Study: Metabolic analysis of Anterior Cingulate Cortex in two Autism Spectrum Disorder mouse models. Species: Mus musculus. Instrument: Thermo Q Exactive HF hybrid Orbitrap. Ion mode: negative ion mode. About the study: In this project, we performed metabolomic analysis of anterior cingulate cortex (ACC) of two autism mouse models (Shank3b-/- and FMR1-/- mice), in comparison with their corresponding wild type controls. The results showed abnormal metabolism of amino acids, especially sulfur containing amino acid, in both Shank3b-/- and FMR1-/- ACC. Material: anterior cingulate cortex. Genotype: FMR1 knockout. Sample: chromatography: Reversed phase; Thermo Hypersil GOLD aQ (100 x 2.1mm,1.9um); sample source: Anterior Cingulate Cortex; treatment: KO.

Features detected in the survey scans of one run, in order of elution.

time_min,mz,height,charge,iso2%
14.29,749.4387,2.9e5,-,-
14.29,617.4281,2.7e5,-,-
14.29,441.1056,2.7e5,-,-
14.29,647.3858,2.1e5,-,-
14.29,725.3629,1.9e5,-,-
14.29,379.1941,1.8e5,-,-
14.31,377.2322,1.8e5,-,-
14.31,381.2515,1.6e5,-,-
14.31,321.0881,1.6e5,-,-
14.31,116.9064,1.5e5,-,-
14.31,186.9740,1.4e5,-,-
14.32,643.2905,9.2e5,-,-
14.32,790.5630,4.6e5,-,-
14.32,115.8979,3.0e5,-,-
14.32,597.3056,1.4e5,-,-
14.32,382.0849,1.3e5,-,-
14.34,341.1797,1.2e6,1,-
14.34,383.2208,1.1e6,-,-
14.34,658.4195,6.6e5,1,-
14.34,302.2904,4.0e5,-,-
14.34,386.1516,1.9e5,-,-
14.34,523.1481,1.4e5,-,-
14.34,282.2526,1.3e5,-,-
14.34,752.5614,1.2e5,-,-
14.35,668.1948,8.8e5,1,-
14.35,568.5119,7.6e5,-,-
14.35,309.2053,7.5e5,-,-
14.35,450.2633,6.5e5,-,-
14.35,333.2267,5.7e5,-,-
14.35,568.0380,5.5e5,-,-
14.35,142.0712,5.1e5,-,-
14.35,142.3186,3.6e5,-,-
14.35,327.1274,3.6e5,-,-
14.35,115.9254,2.9e5,-,-
14.35,464.1290,2.7e5,-,-
14.35,403.1640,2.6e5,-,-
14.35,894.4613,2.2e5,-,-
14.35,439.2367,1.9e5,-,-
14.35,567.2259,1.7e5,-,-
14.35,142.3221,1.5e5,-,-
14.35,207.0314,1.4e5,-,-
14.35,122.0252,1.3e5,-,-
14.35,948.3894,1.2e5,-,-
14.37,386.2377,1.2e6,1,-
14.37,481.2369,1.0e6,1,-
14.37,299.2598,9.1e5,-,-
14.37,345.2111,8.6e5,-,-
14.37,1137.5457,6.4e5,-,-
14.37,152.9962,5.2e5,-,-
14.37,623.4181,5.1e5,-,-
14.37,568.0122,4.9e5,-,-
14.37,625.1875,4.2e5,-,-
14.37,102.5601,4.2e5,-,-
14.37,401.1439,3.9e5,-,-
14.37,624.1871,3.4e5,-,-
14.37,293.2126,3.0e5,-,-
14.37,627.3814,2.9e5,-,-
14.37,597.2290,2.8e5,-,-
14.37,487.2543,2.7e5,-,-
14.37,138.8190,2.7e5,-,-
14.37,549.1453,2.4e5,-,-
14.37,492.1226,1.7e5,-,-
14.37,493.1184,1.5e5,-,-
14.37,548.1487,1.4e5,-,-
14.37,534.1330,1.4e5,-,-
14.38,409.2455,4.8e5,-,-
14.38,381.0729,4.3e5,-,-
14.38,488.2507,3.8e5,-,-
14.38,489.2474,3.7e5,1,-
14.38,844.6095,3.7e5,-,-
14.38,459.1378,2.2e5,-,-
14.38,419.2446,2.1e5,-,-
14.38,537.2347,1.9e5,-,-
14.38,375.2368,1.9e5,-,-
14.38,446.2414,1.9e5,-,-
14.38,421.2404,1.5e5,-,-
14.38,820.6005,1.3e5,-,-
14.40,599.4183,6.0e5,-,-
14.40,431.1548,4.9e5,-,-
14.40,321.2438,3.4e5,-,-
14.40,305.2158,3.0e5,-,-
14.40,403.1959,2.8e5,-,-
14.40,535.1299,1.9e5,-,-
14.40,245.1947,1.6e5,-,-
14.40,519.1568,1.3e5,-,-
14.41,354.2444,4.0e5,-,-
14.41,478.2947,3.4e5,-,-
14.41,430.1587,2.5e5,-,-
14.41,381.2514,2.4e5,-,-
14.41,445.1750,2.2e5,-,-
14.41,186.9740,1.7e5,-,-
14.43,269.2127,5.6e5,-,-
14.43,444.2436,5.3e5,-,-
14.43,319.2285,5.2e5,-,-
14.43,381.0869,4.8e5,-,-
14.43,481.1739,1.6e5,-,-
14.45,624.2058,8.3e5,1,-
14.45,606.2826,7.7e5,1,-
14.45,1049.5660,7.5e5,1,-
14.45,131.0703,7.4e5,-,-
14.45,435.1337,6.6e5,1,-
14.45,449.3283,6.1e5,-,-
14.45,506.3494,5.2e5,-,-
14.45,524.4970,5.1e5,-,-
14.45,445.2402,4.8e5,-,-
14.45,415.1824,3.2e5,-,-
14.45,131.0734,3.0e5,-,-
14.45,641.2193,2.9e5,-,-
14.45,131.3212,2.1e5,-,-
14.45,389.2523,1.6e5,-,-
14.45,374.2398,1.4e5,-,-
14.46,383.2921,7.0e5,-,-
14.46,289.2184,4.8e5,-,-
14.46,924.4566,3.2e5,-,-
14.46,154.9478,3.0e5,-,-
14.46,491.1222,3.0e5,-,-
14.46,434.2073,2.3e5,-,-
14.46,487.1685,1.8e5,-,-
14.46,388.1495,1.7e5,-,-
14.46,492.2301,1.6e5,-,-
14.46,678.2126,1.3e5,-,-
14.48,381.1915,8.1e5,-,-
14.48,168.9634,6.1e5,-,-
14.48,1025.5661,5.2e5,-,-
14.48,115.9434,3.7e5,-,-
14.48,368.2009,3.6e5,-,-
14.48,431.3176,3.0e5,-,-
14.48,182.9790,2.9e5,-,-
14.48,600.2043,2.9e5,-,-
14.48,200.9897,2.8e5,-,-
14.48,382.3512,1.6e5,-,-
14.48,115.9163,1.6e5,-,-
14.49,578.3270,6.3e5,-,-
14.49,125.0704,3.5e5,-,-
14.49,582.2822,3.3e5,-,-
14.49,1091.6116,2.6e5,-,-
14.49,845.6119,2.3e5,-,-
14.49,708.3504,2.2e5,-,-
14.49,864.5775,1.7e5,-,-
14.49,868.6895,1.4e5,-,-
14.49,439.1826,1.3e5,-,-
14.51,388.2864,1.2e6,-,-
14.51,353.1430,8.3e5,-,-
14.51,429.1800,7.0e5,-,-
14.51,552.3104,6.6e5,-,-
14.51,358.2459,6.6e5,-,-
14.51,381.1856,5.4e5,-,-
14.51,612.3322,5.0e5,-,-
14.51,430.1785,5.0e5,-,-
14.51,642.3420,3.9e5,-,-
14.51,466.1267,3.8e5,-,-
14.51,323.1984,3.8e5,-,-
14.51,251.8158,3.7e5,-,-
14.51,311.2052,3.5e5,-,-
14.51,425.2203,3.4e5,-,-
14.51,505.1378,3.2e5,1,-
14.51,1067.6119,3.1e5,-,-
14.51,467.1220,2.6e5,-,-
14.51,353.2164,2.3e5,-,-
14.51,490.1255,2.2e5,-,-
14.51,774.5371,1.8e5,-,-
14.51,433.2377,1.7e5,-,-
14.52,796.5518,1.3e6,-,-
14.52,625.3834,9.3e5,-,-
14.52,476.2791,7.4e5,-,-
14.52,254.1503,7.0e5,-,-
14.52,686.4060,6.3e5,-,-
14.52,653.3027,5.6e5,-,-
14.52,378.2193,5.5e5,-,-
14.52,541.4474,4.0e5,-,-
14.52,457.2369,3.3e5,-,-
14.52,619.4451,3.2e5,-,-
14.52,366.2013,3.1e5,-,-
14.52,404.2158,2.9e5,-,-
14.52,314.2391,2.9e5,-,-
14.52,531.2312,2.6e5,-,-
14.52,472.2107,2.3e5,-,-
14.52,412.3440,2.1e5,-,-
14.52,886.5555,2.1e5,-,-
14.52,699.4194,1.9e5,-,-
14.52,499.2179,1.8e5,-,-
14.52,498.2212,1.8e5,-,-
14.52,391.1966,1.5e5,-,-
14.54,528.3101,1.1e6,-,-
14.54,437.1314,1.0e6,-,-
14.54,463.2259,9.8e5,-,-
14.54,588.3320,5.5e5,-,-
14.54,557.2891,4.0e5,-,-
14.54,618.3420,4.0e5,-,-
14.54,101.9341,3.8e5,-,-
14.54,640.3997,2.9e5,-,-
14.54,789.5498,2.7e5,-,-
14.54,167.0193,2.7e5,-,-
14.54,540.3314,2.7e5,-,-
14.54,1090.9875,2.3e5,2,-
14.54,839.5646,2.2e5,-,-
14.54,181.0349,1.8e5,-,-
14.54,134.9931,1.5e5,-,-
14.55,291.2334,7.0e5,-,-
14.55,380.2173,6.5e5,-,-
14.55,347.2433,5.8e5,-,-
14.57,355.1948,1.0e6,-,-
14.57,473.2073,9.6e5,-,-
14.57,315.2347,8.8e5,-,-
14.57,818.5937,8.6e5,1,-
14.57,597.3053,6.2e5,-,-
14.57,418.2314,5.7e5,-,-
14.57,471.2095,5.2e5,-,-
14.58,747.4700,1.2e6,-,-
14.58,271.2283,9.8e5,-,-
14.58,615.4637,8.9e5,-,-
14.58,771.4157,7.9e5,-,-
14.58,447.2736,7.7e5,-,-
14.60,953.6217,1.0e6,1,-
14.60,281.2284,1.0e6,-,-
14.60,772.4145,9.2e5,1,-
14.60,461.2514,8.0e5,-,-
14.60,721.4723,7.3e5,-,-
14.60,639.3985,5.9e5,-,-
14.60,162.3626,5.4e5,-,-
14.60,223.0286,1.0e6,-,-
14.60,1039.6350,1.0e6,-,-
14.60,347.2594,1.0e6,-,-
14.60,363.2109,9.3e5,-,-
14.60,243.2153,7.4e5,-,-
14.60,162.3592,7.0e5,-,-
14.60,249.1863,6.7e5,-,-
14.60,746.4720,5.1e5,-,-
14.62,329.3185,1.1e6,-,-
14.62,205.0871,9.3e5,-,-
14.62,885.5504,8.1e5,-,-
14.62,722.4768,6.3e5,-,-
14.63,427.2017,9.4e5,-,-
14.63,993.6350,9.2e5,-,-
14.63,510.2922,8.2e5,-,-
14.64,788.5463,9.6e5,-,-
14.64,299.5737,9.1e5,-,-
14.66,591.4630,1.0e6,-,-
14.66,481.1908,7.9e5,-,-
14.66,697.4719,1.2e6,1,-
14.66,625.1493,1.0e6,-,-
14.66,156.3627,9.7e5,-,-
14.66,1110.8090,7.7e5,1,-
14.66,723.5170,7.5e5,-,-
14.66,151.8693,7.2e5,-,-
14.66,690.3971,7.1e5,-,-
14.68,305.1432,9.7e5,-,-
14.68,423.2743,9.6e5,-,-
14.68,524.2189,9.3e5,-,-
14.68,773.5340,9.2e5,-,-
14.68,191.0714,4.9e5,-,-
14.68,231.2123,8.5e5,-,-
14.68,101.9340,8.4e5,-,-
14.68,156.6098,7.8e5,-,-
14.68,521.2250,7.6e5,-,-
14.68,642.4498,7.2e5,-,-
14.69,357.1695,1.0e6,-,-
14.69,455.2112,8.4e5,-,-
14.71,526.2944,8.7e5,-,-
14.71,418.2320,7.0e5,-,-
14.71,115.9431,3.6e5,-,-
14.72,301.2183,1.2e6,-,-
14.72,384.2616,6.8e5,-,-
14.72,414.1868,6.8e5,-,-
14.72,699.4181,6.6e5,-,-
14.72,378.2191,6.5e5,-,-
14.72,399.1697,6.0e5,-,-
14.72,364.2032,5.8e5,-,-
14.72,461.2918,5.4e5,-,-
14.72,168.9635,4.2e5,-,-
14.72,592.3270,4.0e5,-,-
14.73,108.9966,1.0e6,-,-
14.73,497.1556,6.2e5,-,-
14.73,498.1534,5.5e5,-,-
14.73,392.2353,5.2e5,-,-
14.73,567.4627,4.5e5,-,-
14.73,131.9447,4.1e5,-,-
14.73,182.9790,4.0e5,-,-
14.75,818.5921,9.2e5,-,-
14.75,684.4109,5.0e5,-,-
14.75,437.2919,4.8e5,-,-
14.75,397.2362,4.0e5,-,-
14.75,115.8981,3.4e5,-,-
14.75,487.1685,2.3e5,-,-
14.75,220.1793,2.1e5,-,-
14.75,846.6231,1.8e5,-,-
14.75,745.3707,1.8e5,-,-
14.75,228.2057,1.7e5,-,-
14.76,347.2434,1.0e6,-,-
14.76,604.3633,9.0e5,1,-
14.76,589.4338,2.5e5,-,-
14.76,628.3619,1.5e5,-,-
14.76,816.5316,1.2e5,-,-
14.78,608.3583,4.4e5,-,-
14.78,177.0558,2.6e5,-,-
14.78,639.2239,2.4e5,-,-
14.78,438.2691,2.3e5,-,-
14.78,150.0239,1.9e5,-,-
14.78,287.2224,1.8e5,-,-
14.78,651.4500,1.8e5,-,-
14.78,201.8596,1.6e5,-,-
14.78,311.2598,1.3e5,-,-
14.79,355.3223,9.5e5,1,-
14.79,824.5828,6.6e5,-,-
14.79,204.9427,6.5e5,-,-
14.79,557.3368,6.3e5,1,-
14.79,138.5873,6.3e5,-,-
14.79,1049.6818,6.1e5,1,-
14.79,161.9360,5.3e5,-,-
14.79,636.3509,4.9e5,1,-
14.79,338.2704,3.9e5,-,-
14.79,594.3423,3.8e5,-,-
14.79,435.2738,3.8e5,-,-
14.79,762.5675,3.4e5,-,-
14.79,431.2190,2.2e5,-,-
14.79,162.0439,2.1e5,-,-
14.79,152.9962,2.1e5,-,-
14.79,176.0595,2.1e5,-,-
14.79,197.0229,2.0e5,-,-
14.79,411.2538,1.9e5,-,-
14.79,603.4495,1.8e5,-,-
14.79,223.0192,1.6e5,-,-
14.79,792.5782,1.6e5,-,-
14.79,374.2399,1.6e5,-,-
14.79,230.8697,1.5e5,-,-
14.79,217.9623,1.3e5,-,-
14.81,626.2782,6.1e5,1,-
14.81,158.9392,5.8e5,-,-
14.81,530.3028,4.9e5,-,-
14.81,601.3640,4.5e5,-,-
14.81,203.9464,3.7e5,-,-
14.81,429.1749,3.6e5,-,-
14.81,491.2403,3.2e5,-,-
14.81,494.3264,3.0e5,-,-
14.81,149.0246,2.9e5,-,-
14.81,353.2163,2.6e5,-,-
14.81,556.3271,2.6e5,-,-
14.81,243.9581,2.4e5,-,-
14.81,138.5907,2.3e5,-,-
14.81,313.2214,2.1e5,-,-
14.81,231.0506,2.0e5,-,-
14.81,152.0196,1.9e5,-,-
14.81,420.2438,1.9e5,-,-
14.81,196.0265,1.9e5,-,-
14.81,434.2777,1.9e5,-,-
14.81,176.0202,1.7e5,-,-
14.81,463.2521,1.6e5,-,-
14.81,148.0283,1.6e5,-,-
14.81,138.8383,1.6e5,-,-
14.81,532.3006,1.5e5,-,-
14.81,731.3092,1.4e5,-,-
14.81,592.3625,1.3e5,-,-
14.81,200.1742,1.2e5,-,-
14.82,216.8543,1.0e6,-,-
14.82,117.9290,7.4e5,-,-
14.82,435.1341,7.3e5,-,-
14.82,387.1479,6.3e5,-,-
14.82,431.1550,5.4e5,-,-
14.82,444.2440,5.2e5,-,-
14.82,445.2406,5.0e5,1,-
14.82,559.3051,4.6e5,-,-
14.82,141.9289,4.3e5,-,-
14.82,488.2507,4.0e5,-,-
14.82,264.0346,4.0e5,-,-
14.82,489.2475,3.6e5,-,-
14.82,358.2968,3.6e5,-,-
14.82,487.2545,3.4e5,-,-
14.82,217.8543,3.1e5,-,-
14.82,443.2471,3.1e5,-,-
14.82,430.1589,3.0e5,-,-
14.82,276.0539,2.8e5,-,-
14.82,163.0402,2.8e5,-,-
14.82,265.0305,2.7e5,-,-
14.82,645.3900,2.7e5,-,-
14.82,419.2443,2.6e5,-,-
14.82,216.0388,2.6e5,-,-
14.82,234.0426,2.4e5,-,-
14.82,222.0231,2.4e5,-,-
14.82,115.8995,2.4e5,-,-
14.82,421.2399,2.3e5,-,-
14.82,277.0509,2.1e5,-,-
14.82,275.0576,2.1e5,-,-
14.82,175.0208,2.0e5,-,-
14.82,194.0308,2.0e5,-,-
14.82,143.9255,2.0e5,-,-
14.82,536.3007,1.9e5,-,-
14.82,304.0531,1.8e5,-,-
14.82,144.0332,1.7e5,-,-
14.82,465.3079,1.5e5,-,-
14.82,119.9247,1.2e5,-,-
14.82,132.0133,1.2e5,-,-
14.84,159.9395,1.1e6,-,-
14.84,819.5958,4.6e5,-,-
14.84,298.2758,2.9e5,-,-
14.84,418.2475,2.4e5,-,-
14.84,395.2178,2.4e5,-,-
14.84,229.9428,2.1e5,-,-
14.84,462.2553,1.9e5,-,-
14.84,664.4214,1.4e5,-,-
14.86,838.5615,3.8e5,-,-
